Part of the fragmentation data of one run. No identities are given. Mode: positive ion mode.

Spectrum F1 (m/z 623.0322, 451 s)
289.9310/59|329.9482/39|331.9435/98|351.9503/76|353.9457/47|373.9567/38|393.9624/219|395.9604/39|413.9707/130|415.9660/111|455.9834/153|457.9766/75|475.9890/217|477.9844/339|478.9846/44|540.0040/841|541.0082/94|558.0154/243|623.0323/999

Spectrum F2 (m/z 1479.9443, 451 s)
495.3205/9|751.4673/14|752.4682/6|1195.7019/5|1196.7084/6|1419.9349/7|1479.9424/999

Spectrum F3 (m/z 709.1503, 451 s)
99.0498/29|129.0642/40|135.0521/51|135.0899/29|171.0908/47|183.1005/36|337.1664/29|359.1988/39|385.2820/29|393.2828/29|671.4189/32|671.4680/42|689.4678/40|705.5009/38|706.4585/77|706.5115/78|706.9567/31|707.1630/112|707.3405/33|707.4309/108|707.4815/158|709.1506/999

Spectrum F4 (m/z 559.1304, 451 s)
91.0216/27|123.0523/24|133.0729/21|145.0790/25|149.1107/21|177.1042/43|184.8652/35|218.1356/21|223.0446/36|224.0489/31|246.1250/22|284.9925/28|300.0476/34|301.0457/62|307.1755/23|333.1928/50|355.0635/32|357.0582/57|513.4207/22|556.2803/26|557.4105/105|559.1292/999

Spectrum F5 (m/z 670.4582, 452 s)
223.0425/13|284.9973/15|295.2154/17|299.0540/15|300.0487/12|355.0601/41|356.2494/17|371.0946/18|372.2454/12|417.2423/12|429.0800/15|431.3375/13|572.5096/12|622.0297/23|634.4205/16|635.4263/18|667.3970/22|667.4576/42|668.3520/12|668.4175/32|668.4543/27|670.4575/999

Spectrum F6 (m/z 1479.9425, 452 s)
495.3257/6|751.4625/14|1419.9242/6|1420.9204/6|1479.9427/999

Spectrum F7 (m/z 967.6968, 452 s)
965.6025/5|965.6631/5|967.6976/999

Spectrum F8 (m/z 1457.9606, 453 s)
129.0267/733|155.0821/201|183.1166/160|189.0549/361|223.1519/765|251.1124/200|263.1853/999|264.1887/162|267.2166/396|295.2148/172|307.2152/272|321.2299/162|373.2664/427|405.2914/374|423.3053/206|629.4061/335|661.4350/486|662.4358/197|679.4417/221|693.4601/195|711.4664/219|729.4819/169

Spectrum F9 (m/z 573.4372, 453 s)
91.0200/38|95.0546/27|105.0395/66|117.0401/28|121.0373/28|131.0577/34|133.0724/27|135.0900/61|143.0587/61|147.0917/38|149.0707/67|161.1091/26|163.1238/27|169.0781/30|171.0946/25|173.1086/41|177.1047/28|237.2069/28|570.4008/34|571.3919/120|571.4359/104|573.4363/999

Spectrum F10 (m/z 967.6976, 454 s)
203.1206/5|261.1430/5|282.2647/6|311.1275/14|451.3256/8|455.3239/8|469.3405/6|473.3348/8|544.3748/9|636.4031/6|949.5916/11|950.5850/6|965.6122/5|967.6973/999

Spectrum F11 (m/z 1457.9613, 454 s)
123.0522/186|129.0272/831|155.0816/218|183.1153/325|189.0543/374|223.1512/818|245.1738/186|263.1853/999|267.2168/460|307.2159/250|321.2302/190|351.2799/185|373.2661/393|405.2933/429|423.3036/190|629.4055/328|647.4156/206|661.4318/587|662.4361/207|679.4437/219|693.4599/209|729.4787/182

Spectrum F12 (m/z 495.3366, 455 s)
380.2722/7|452.2942/7|493.3326/8|493.3848/5|495.3365/999

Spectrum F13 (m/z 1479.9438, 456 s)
109.0701/5|495.3236/7|751.4727/20|1195.6965/7|1196.6987/6|1419.9415/9|1420.9360/7|1477.8806/5|1479.9412/999

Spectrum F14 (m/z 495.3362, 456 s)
115.0829/6|173.1318/7|493.3486/7|495.3366/999

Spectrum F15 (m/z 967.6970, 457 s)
967.5552/6|967.6969/999

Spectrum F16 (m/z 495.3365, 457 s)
493.3476/13|495.3369/999

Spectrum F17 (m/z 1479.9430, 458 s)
495.3301/8|751.4444/14|751.4906/8|752.4511/8|851.5764/8|923.5858/8|1419.9287/16|1420.9336/9|1468.2328/8|1479.9431/999

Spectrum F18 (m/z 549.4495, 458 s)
81.0357/206|83.0510/212|95.0546/636|97.0694/208|109.0718/406|111.0503/237|121.0721/383|123.0901/260|125.0677/313|135.0896/358|147.0939/274|149.1078/268|151.1230/336|161.1068/192|165.1035/307|219.1918/308|237.2049/364|249.2039/208|277.2007/999|295.2148/507|351.2938/502|547.4084/485

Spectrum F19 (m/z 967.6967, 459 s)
433.3349/19|434.3429/7|501.3360/6|570.3847/13|571.3931/7|965.6830/21|967.6972/999

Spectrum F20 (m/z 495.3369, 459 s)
97.0700/8|100.0459/7|123.0892/11|137.0687/8|137.1052/9|180.0814/8|226.9361/9|362.2610/7|380.2651/35|381.2722/9|392.9830/7|435.3157/10|437.2086/7|452.2957/23|453.2944/7|475.4089/8|492.3652/12|493.2618/10|493.3444/56|495.3363/999

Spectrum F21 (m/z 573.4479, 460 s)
81.0346/41|123.0525/48|147.0874/43|277.2049/44|391.2880/112|392.2862/43|433.3333/959|434.3368/370|435.3415/45|570.3958/49|571.3772/76|571.4165/75|573.4468/999

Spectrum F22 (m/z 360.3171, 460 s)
105.0391/999|106.0419/73|122.0679/176|360.3173/298

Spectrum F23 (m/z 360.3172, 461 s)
103.0231/40|105.0386/999|106.0441/61|122.0675/150|184.8672/50|360.3187/250

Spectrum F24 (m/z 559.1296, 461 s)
81.0346/30|95.0533/36|123.0534/42|133.0780/27|155.0596/36|161.0727/56|177.1396/28|227.0208/27|260.1989/31|283.0326/28|287.1552/31|295.1814/27|301.0452/39|305.2820/31|357.0600/42|363.2638/33|541.4024/30|556.4436/103|557.3143/47|557.3965/192|557.4364/88|559.1293/999

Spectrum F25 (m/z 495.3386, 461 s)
109.0744/22|115.0862/20|135.0888/32|151.0501/22|181.0613/23|184.8685/55|221.1337/22|226.9380/25|237.0569/19|253.0560/22|380.2683/35|435.3057/18|452.2991/35|457.4018/23|463.3307/20|475.4160/21|492.3275/24|492.3596/26|493.3006/44|493.3414/170|495.3389/999

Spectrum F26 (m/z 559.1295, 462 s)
95.0524/28|115.0219/22|149.1073/34|223.0479/31|225.0259/31|237.0636/22|249.0911/24|249.1700/22|273.2422/23|282.2610/41|284.8054/23|326.2558/25|355.0575/23|358.0605/38|503.8309/22|516.3243/23|555.4250/22|556.4150/88|557.3292/31|557.3918/106|557.4426/49|559.1293/999

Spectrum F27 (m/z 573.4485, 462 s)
93.0368/77|95.0532/204|109.0716/92|123.0875/92|131.0581/113|135.0901/83|147.0908/129|151.0869/83|157.0983/85|161.0713/108|171.0885/80|177.1036/100|265.1982/83|272.2419/235|275.1862/82|277.2007/180|295.2146/94|433.3365/98|570.3976/97|571.3700/136|571.4348/152|573.4485/999

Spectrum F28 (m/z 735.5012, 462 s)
122.9234/18|134.0684/17|149.0702/17|155.0543/16|162.8894/19|163.1253/26|293.2742/25|355.1710/17|380.2758/17|594.4707/21|647.1487/25|699.4164/26|715.5665/19|731.9902/30|732.3676/30|732.4623/27|732.5174/32|733.3489/26|733.3962/39|733.4539/60|733.5443/240|735.5002/999

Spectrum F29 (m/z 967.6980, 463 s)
536.3959/37|551.4022/27|616.2515/30|964.5021/33|964.6301/54|965.5355/27|965.6760/455|967.6952/999

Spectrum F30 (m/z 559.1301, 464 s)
105.0398/41|137.1069/30|147.0931/37|149.1114/27|173.0707/29|225.0462/38|233.0997/28|266.9907/46|268.9839/38|299.0504/39|356.0614/27|357.0593/38|358.0587/29|373.0930/29|513.3344/27|524.3555/31|525.3860/30|555.4127/31|556.4207/151|557.3351/43|557.4246/140|559.1277/999

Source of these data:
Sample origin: Rivulariaceae (cyanobacteria)
MS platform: maXis
Method: C18 reversed phase LC-MS/MS, maXis Q-TOF, ESI
Dataset: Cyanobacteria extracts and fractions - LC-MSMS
